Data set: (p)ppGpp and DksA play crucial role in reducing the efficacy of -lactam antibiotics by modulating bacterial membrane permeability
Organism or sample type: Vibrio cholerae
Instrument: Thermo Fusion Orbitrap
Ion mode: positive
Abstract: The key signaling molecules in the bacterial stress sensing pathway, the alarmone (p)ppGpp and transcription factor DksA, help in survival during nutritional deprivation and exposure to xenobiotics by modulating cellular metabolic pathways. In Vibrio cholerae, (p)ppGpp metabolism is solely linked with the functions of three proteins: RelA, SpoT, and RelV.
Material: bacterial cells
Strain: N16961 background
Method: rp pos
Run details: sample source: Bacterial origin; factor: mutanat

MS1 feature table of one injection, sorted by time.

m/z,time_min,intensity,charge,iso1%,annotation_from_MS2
118.979,8.85,8.0e4,-,-,
179.107,8.85,4.7e4,-,-,
237.110,8.88,9.6e4,-,-,
219.099,8.88,5.9e4,-,-,
288.253,8.88,5.4e4,-,-,
246.243,8.91,2.4e6,1,16,C14H32NO2+
290.269,8.91,3.2e5,1,15,
117.091,8.91,1.3e5,-,-,
211.169,8.91,6.0e4,1,18,
227.125,8.94,1.5e5,-,-,
233.151,8.94,1.1e5,-,-,
193.159,8.97,1.3e5,1,16,C13H21O+
134.997,8.97,1.3e5,-,-,
202.217,8.97,1.1e5,-,-,C12H28NO+
207.099,8.97,9.2e4,-,-,C10H16NaO3+
185.117,8.97,4.5e4,-,-,
431.189,9.00,4.6e4,-,-,
114.092,9.03,4.7e5,-,-,C6H12NO+
119.019,9.03,6.7e4,-,-,
275.089,9.03,6.0e4,-,-,
167.107,9.03,4.9e4,1,16,
309.204,9.06,1.0e5,-,-,
221.154,9.06,6.5e4,-,-,C14H21O2+
335.254,9.06,4.8e4,1,21,
239.198,9.09,7.7e5,1,15,
297.240,9.12,3.6e5,1,17,C16H34NaO3+
193.159,9.12,2.1e5,1,14,C13H21O+
233.151,9.12,1.5e5,1,14,C13H22NaO2+
245.079,9.15,9.1e5,1,13,
223.097,9.15,2.8e5,-,-,
177.055,9.15,2.4e5,-,-,
149.023,9.15,9.3e4,-,-,
97.101,9.18,5.6e4,-,-,
268.154,9.21,5.1e5,1,14,
273.110,9.21,4.2e5,1,15,
283.224,9.21,1.8e5,-,-,C15H32NaO3+
213.146,9.21,1.3e5,-,-,
274.201,9.21,9.6e4,-,-,C14H28NO4+
191.107,9.21,9.1e4,-,-,C12H15O2+
283.154,9.21,7.2e4,-,-,
213.089,9.21,5.8e4,-,-,
282.204,9.23,7.2e5,1,14,
250.178,9.23,2.3e5,-,-,
301.105,9.23,1.2e5,-,-,
219.136,9.23,5.6e4,-,-,
134.081,9.23,4.6e4,-,-,
209.115,9.23,4.4e4,-,-,
228.196,9.26,1.1e6,1,15,C13H26NO2+
255.159,9.26,7.8e5,1,16,C14H23O4+
277.141,9.26,7.6e5,1,14,C14H22NaO4+
162.076,9.26,4.0e5,-,-,C6H12NO4+
272.186,9.26,3.7e5,-,-,C14H26NO4+
197.154,9.26,5.7e4,-,-,
136.073,9.26,5.6e4,-,-,
158.154,9.29,8.4e5,-,-,C9H20NO+
180.136,9.29,2.0e5,-,-,
247.130,9.29,1.5e5,-,-,
193.120,9.29,1.4e5,-,-,C12H17O2+
171.138,9.29,1.1e5,-,-,
195.138,9.29,8.0e4,-,-,
253.084,9.29,5.3e4,-,-,
409.162,9.32,9.8e5,-,-,
404.207,9.32,9.1e5,-,-,C22H30NO6+
387.180,9.32,5.1e5,-,-,C22H27O6+
432.238,9.32,1.2e5,-,-,
223.133,9.32,4.9e4,-,-,
321.131,9.35,5.6e4,-,-,
179.106,9.35,4.5e4,-,-,
274.274,9.38,2.2e7,1,17,
318.300,9.38,2.2e6,1,19,
482.324,9.38,3.6e5,1,23,
235.169,9.38,1.0e5,-,-,C15H23O2+
221.154,9.38,6.9e4,-,-,C14H21O2+
289.141,9.38,4.6e4,-,-,
649.526,9.41,9.5e5,-,-,
223.169,9.41,5.1e4,-,-,
376.260,9.44,3.6e7,1,22,C21H34N3O3+
398.242,9.44,1.6e7,1,22,
393.286,9.44,1.3e7,1,23,
773.494,9.44,8.1e6,1,47,
768.538,9.44,4.0e6,1,47,
230.248,9.44,1.6e6,1,16,
421.317,9.44,6.8e5,1,21,
449.349,9.44,4.9e5,1,27,
537.328,9.44,4.5e5,-,-,
460.212,9.44,4.2e5,1,19,
463.328,9.44,1.4e5,-,-,
672.492,9.44,9.6e4,-,-,
225.149,9.44,4.9e4,-,-,
437.194,9.50,1.9e6,1,25,
415.212,9.50,1.5e6,1,25,
432.238,9.50,9.6e5,1,28,
241.141,9.50,7.1e5,1,10,C11H22NaO4+
219.159,9.50,2.5e5,-,-,C11H23O4+
576.280,9.50,2.1e5,-,-,
149.096,9.50,1.5e5,-,-,
311.185,9.53,3.6e5,-,-,
251.128,9.53,2.6e5,-,-,C14H19O4+
333.167,9.53,2.4e5,-,-,
273.110,9.53,2.3e5,-,-,
583.255,9.53,1.7e5,1,30,
277.180,9.53,1.7e5,-,-,C17H25O3+
460.269,9.53,1.2e5,-,-,
415.317,9.53,6.3e4,-,-,
317.172,9.56,3.5e5,1,18,
449.149,9.56,1.6e5,-,-,
175.112,9.56,4.8e4,-,-,
425.157,9.56,4.8e4,-,-,
288.290,9.59,2.5e5,1,15,
295.190,9.59,2.4e5,-,-,
410.221,9.59,1.5e5,-,-,
201.125,9.59,5.9e4,-,-,
371.316,9.59,5.8e4,1,25,
298.243,9.59,5.6e4,-,-,
393.297,9.59,4.5e4,1,28,
304.300,9.62,5.2e6,1,22,C21H38N [M]+
244.264,9.62,5.2e4,-,-,
170.096,9.62,5.1e4,-,-,
271.130,9.62,4.9e4,-,-,
249.147,9.62,4.7e4,-,-,
432.238,9.68,4.4e6,1,26,
437.194,9.68,4.3e6,1,27,
415.212,9.68,3.3e6,1,26,
576.280,9.68,5.3e5,1,32,C30H42NO10+
149.096,9.68,4.3e5,1,12,
460.269,9.68,3.3e5,1,28,C26H38NO6+
249.185,9.68,2.6e5,-,-,C16H25O2+
494.254,9.68,2.2e5,-,-,C29H36NO6+
453.167,9.68,1.6e5,-,-,
502.280,9.68,1.1e5,1,31,
181.159,9.68,1.1e5,-,-,
488.301,9.68,8.4e4,-,-,
548.285,9.68,8.0e4,1,29,
119.086,9.68,6.2e4,-,-,
281.138,9.68,5.5e4,-,-,
528.296,9.68,4.8e4,-,-,
299.149,9.68,4.8e4,-,-,
504.259,9.68,4.6e4,-,-,
203.141,9.71,5.1e4,-,-,
239.162,9.73,1.8e5,1,13,
233.154,9.73,1.3e5,-,-,
195.102,9.73,1.1e5,-,-,
412.321,9.73,8.4e4,-,-,
273.110,9.73,5.9e4,-,-,
215.125,9.73,5.6e4,-,-,
302.305,9.76,1.6e7,1,19,
369.311,9.76,4.8e5,1,23,C21H41N2O3+
718.536,9.76,3.2e5,-,-,PE 34:1; C39H76NO8P [M+H]+
293.175,9.76,2.1e5,-,-,C17H25O4+
315.157,9.76,1.5e5,-,-,
760.486,9.76,7.0e4,1,39,
300.290,9.79,1.2e5,-,-,
228.196,9.79,8.2e4,-,-,
256.300,9.79,6.5e4,-,-,
740.519,9.79,5.9e4,-,-,
251.126,9.79,5.7e4,-,-,
258.279,9.82,3.9e6,1,17,
392.254,9.82,3.0e5,-,-,C21H34N3O4+
414.236,9.82,2.7e5,-,-,
179.143,9.82,2.3e5,1,13,C12H19O+
343.296,9.85,7.3e5,-,-,Lauramidopropyl betaine; C19H38N2O3 [M+H]+
846.442,9.85,3.2e5,1,56,
851.398,9.85,3.2e5,1,53,
101.003,9.85,7.4e4,-,-,
243.136,9.88,7.7e4,-,-,
221.154,9.88,5.9e4,-,-,
738.504,9.91,5.5e5,1,47,C39H74NO8P [M+Na]+
199.169,9.91,5.2e5,1,13,C12H23O2+
221.151,9.91,4.3e5,-,-,
316.321,9.91,3.8e5,1,21,C19H42NO2+
261.146,9.91,1.7e5,-,-,C14H22NaO3+
181.159,9.91,1.7e5,-,-,
385.725,9.91,7.7e4,2,48,
163.148,9.91,5.9e4,-,-,
332.331,9.94,2.0e6,-,-,C23H42N [M]+
718.536,9.94,5.2e5,-,-,PE 34:1; C39H76NO8P [M+H]+
203.143,9.94,3.9e5,1,13,C14H19O+
225.125,9.94,1.4e5,1,14,C14H18NaO+
287.201,9.94,6.3e4,-,-,
265.177,9.94,5.6e4,-,-,
512.504,9.97,3.6e6,1,35,C32H66NO3+
251.164,9.97,1.6e5,-,-,C15H23O3+
301.177,9.97,1.5e5,-,-,
296.222,9.97,1.4e5,-,-,
215.141,9.97,1.2e5,-,-,
299.162,9.97,5.4e4,-,-,
379.282,9.97,5.1e4,-,-,
272.295,9.97,4.8e4,-,-,
235.169,10.03,5.8e5,1,15,C15H23O2+
277.180,10.03,3.0e5,1,18,C17H25O3+
442.256,10.03,9.5e4,-,-,
354.337,10.03,7.7e4,-,-,
716.523,10.06,6.8e6,1,43,PE 34:2; C39H74NO8P [M+H]+
193.159,10.06,4.1e5,1,12,C13H21O+
719.543,10.06,3.2e5,1,26,
575.503,10.06,2.1e5,-,-,
369.750,10.06,8.1e4,-,-,
577.520,10.06,7.4e4,-,-,
740.520,10.06,6.6e4,-,-,
330.337,10.09,2.9e7,1,21,C20H44NO2+
374.363,10.09,2.5e6,1,22,
377.738,10.09,1.8e5,2,45,
769.499,10.09,1.5e5,-,-,C40H75O10P [M+Na]+
747.517,10.09,1.4e5,-,-,C40H76O10P+
249.185,10.09,1.4e5,-,-,
424.246,10.09,1.2e5,-,-,
678.507,10.09,7.6e4,-,-,
219.174,10.09,5.4e4,-,-,
765.465,10.09,4.9e4,-,-,
508.340,10.09,4.4e4,-,-,
200.201,10.12,5.7e5,-,-,
337.235,10.12,1.0e5,1,21,
269.211,10.12,9.6e4,-,-,
291.193,10.12,9.0e4,-,-,
284.331,10.12,8.2e4,-,-,
332.279,10.12,5.7e4,-,-,
340.357,10.12,5.5e4,1,23,
163.112,10.12,5.1e4,-,-,
288.253,10.12,4.8e4,-,-,
237.185,10.12,4.4e4,-,-,
286.311,10.15,3.0e6,1,19,
281.172,10.15,5.0e4,-,-,
304.300,10.18,4.3e5,1,21,
400.379,10.18,1.8e5,-,-,
468.272,10.18,8.2e4,-,-,
191.143,10.18,4.8e4,-,-,
356.352,10.21,3.0e6,1,23,
372.347,10.21,9.6e5,1,25,
394.329,10.21,1.7e5,1,29,
388.342,10.21,9.2e4,-,-,
748.521,10.21,6.4e4,-,-,
344.316,10.24,3.0e6,1,22,
301.141,10.24,1.8e6,1,17,
279.159,10.24,1.6e6,1,18,
312.326,10.24,3.0e5,1,23,C20H42NO+
706.502,10.24,2.6e5,1,41,C37H73NO9P+
149.023,10.24,2.3e5,-,-,
205.086,10.24,1.8e5,-,-,C12H13O3+
311.126,10.24,1.2e5,-,-,
624.629,10.24,6.4e4,-,-,
324.217,10.24,5.6e4,-,-,
163.039,10.24,5.4e4,-,-,
372.274,10.24,5.1e4,-,-,
765.547,10.24,4.8e4,1,67,
207.174,10.24,4.7e4,-,-,
576.507,10.27,8.6e4,-,-,
770.502,10.27,6.6e4,-,-,
412.379,10.27,5.1e4,-,-,
367.282,10.30,4.5e5,1,20,
371.327,10.30,3.1e5,1,21,C21H43N2O3+
272.222,10.30,1.3e5,-,-,
345.300,10.30,8.6e4,-,-,
362.327,10.30,8.2e4,-,-,
293.208,10.30,7.8e4,-,-,
271.227,10.30,7.5e4,-,-,
738.528,10.33,4.4e5,1,42,PG 32:1; C38H73O10P [M+NH4]+
764.543,10.33,1.1e5,-,-,PG 34:2; C40H75O10P [M+NH4]+
321.150,10.33,9.6e4,1,20,
343.131,10.33,7.8e4,-,-,
271.169,10.35,1.8e5,-,-,
270.279,10.35,1.4e5,1,20,
712.512,10.35,5.9e4,-,-,
228.196,10.35,4.9e4,-,-,
426.262,10.38,1.1e6,1,20,
79.021,10.38,1.5e5,-,-,
448.244,10.38,7.1e4,-,-,
401.287,10.38,4.5e4,-,-,
358.368,10.41,1.0e7,1,23,C22H48NO2+
402.394,10.41,1.1e6,1,26,
743.483,10.41,6.9e5,1,42,C38H73O10P [M+Na]+
680.486,10.41,1.2e5,1,41,
766.535,10.41,9.3e4,1,48,
695.486,10.41,7.3e4,1,40,
285.242,10.41,5.5e4,1,21,
522.597,10.41,5.5e4,1,38,
427.378,10.41,4.4e4,1,27,
744.553,10.44,1.4e6,1,44,
549.488,10.44,1.2e6,1,39,C35H65O4+
721.501,10.44,5.3e5,1,46,C38H73O10P [M+H]+
651.567,10.44,4.8e5,1,41,C39H75N2O5+
472.363,10.44,2.6e5,-,-,
712.489,10.44,2.5e5,1,43,
663.454,10.44,1.1e5,1,50,
221.190,10.44,6.7e4,-,-,
356.352,10.44,6.1e4,-,-,
718.471,10.44,4.9e4,-,-,
314.342,10.47,7.3e5,-,-,
523.472,10.47,2.5e5,1,34,C33H63O4+
315.157,10.47,1.5e5,-,-,
364.731,10.47,1.3e5,2,41,
293.175,10.47,1.2e5,-,-,
74.097,10.47,1.1e5,-,-,
356.742,10.47,5.1e4,2,56,
205.159,10.50,5.3e5,1,17,C14H21O+
328.321,10.50,2.0e5,-,-,
270.316,10.50,1.7e5,-,-,C18H40N+
123.081,10.50,1.2e5,-,-,
298.347,10.50,8.5e4,-,-,
452.277,10.53,5.0e6,1,24,LPE 16:1; C21H42NO7P [M+H]+
338.342,10.53,7.7e5,1,24,C22H44NO+
281.248,10.53,4.6e4,-,-,
384.347,10.56,2.4e6,1,24,C23H46NO3+
406.329,10.56,8.8e5,1,24,
486.379,10.56,2.1e5,-,-,C27H52NO6+
416.374,10.56,8.7e4,-,-,
545.416,10.56,7.2e4,1,31,
429.405,10.56,6.2e4,1,25,
321.240,10.56,5.8e4,-,-,
457.436,10.56,5.0e4,1,30,
287.201,10.56,4.4e4,-,-,
372.347,10.59,2.5e6,1,25,
311.258,10.59,1.7e5,1,20,C19H35O3+
717.468,10.59,1.4e5,-,-,
357.147,10.59,1.2e5,1,15,
685.436,10.59,8.5e4,1,44,
676.492,10.59,7.1e4,1,41,
309.204,10.62,3.1e5,1,16,
483.272,10.62,1.5e5,1,25,C22H43O9P [M+H]+
335.165,10.62,1.5e5,1,18,
505.254,10.62,1.1e5,-,-,
465.261,10.62,9.9e4,-,-,
304.248,10.62,7.1e4,-,-,
341.200,10.62,7.0e4,-,-,
287.222,10.62,6.6e4,-,-,
355.215,10.62,5.4e4,-,-,
293.209,10.65,2.3e5,-,-,
284.295,10.68,3.7e5,1,18,
259.206,10.68,1.3e5,-,-,
650.476,10.68,5.5e4,1,37,
381.298,10.74,1.5e6,1,23,
455.334,10.74,2.4e5,1,24,
415.342,10.74,9.4e4,1,30,
450.379,10.74,8.8e4,-,-,
423.241,10.74,5.9e4,-,-,
376.342,10.74,5.6e4,-,-,
228.232,10.74,5.1e4,-,-,
341.305,10.77,9.0e5,1,24,C21H41O3+
359.316,10.77,3.6e5,1,21,C21H43O4+
364.261,10.77,1.9e5,1,21,
399.358,10.77,1.7e5,-,-,
299.258,10.77,8.7e4,1,17,
443.268,10.77,8.1e4,-,-,
321.240,10.77,7.4e4,-,-,
688.491,10.80,3.4e6,1,42,
710.473,10.80,1.0e5,1,37,
363.723,10.80,6.3e4,2,44,
371.258,10.80,5.3e4,-,-,
303.232,10.80,4.6e4,-,-,
313.274,10.80,4.4e4,-,-,
456.441,10.83,3.7e5,1,30,C28H58NO3+
351.723,10.83,3.6e5,2,40,
359.747,10.83,1.0e5,2,51,
283.263,10.83,8.4e4,1,26,
359.709,10.83,5.4e4,2,37,
664.491,10.86,2.1e7,1,39,PE 30:0; C35H70NO8P [M+H]+
686.473,10.89,6.2e5,1,39,C35H70NO8P [M+Na]+
683.465,10.89,8.8e4,2,79,
590.426,10.89,7.9e4,1,38,
507.329,10.89,7.6e4,-,-,
546.400,10.89,7.5e4,1,28,
634.453,10.89,7.5e4,1,38,
463.303,10.89,6.2e4,-,-,
595.382,10.89,6.2e4,1,32,
502.374,10.89,5.8e4,-,-,
639.408,10.89,5.7e4,-,-,
678.480,10.89,5.4e4,-,-,
458.347,10.89,5.4e4,-,-,
366.373,10.89,4.9e4,1,28,
419.277,10.89,4.7e4,-,-,
691.452,10.89,4.4e4,2,64,
325.235,10.92,2.9e5,-,-,
551.355,10.92,6.5e4,1,31,
261.221,10.92,6.0e4,-,-,
662.476,10.98,2.1e6,1,38,
349.181,10.98,7.0e4,1,19,
684.456,10.98,5.7e4,1,43,
702.507,10.98,4.9e4,1,47,
256.263,11.01,3.2e5,1,17,
310.310,11.01,1.8e5,-,-,
512.416,11.01,1.8e5,1,28,C26H58NO8+
468.389,11.01,1.7e5,1,23,
556.442,11.01,1.6e5,-,-,
473.345,11.01,1.5e5,1,28,
600.468,11.01,1.3e5,1,32,
429.319,11.01,1.3e5,1,24,
428.337,11.01,9.3e4,-,-,
644.494,11.01,9.3e4,1,28,
605.423,11.01,8.6e4,1,35,
424.363,11.01,8.4e4,1,25,
451.363,11.01,7.3e4,1,29,
495.389,11.01,6.8e4,-,-,
385.292,11.01,4.8e4,-,-,
480.308,11.04,7.1e5,1,23,LPE 18:1; C23H46NO7P [M+H]+
496.340,11.04,1.4e5,-,-,
517.371,11.04,1.3e5,1,30,
561.397,11.04,1.1e5,1,28,
336.326,11.04,8.1e4,-,-,
539.415,11.04,5.8e4,-,-,
649.450,11.04,5.6e4,1,36,
454.293,11.07,8.6e6,1,23,LPE 16:0; C21H44NO7P [M+H]+
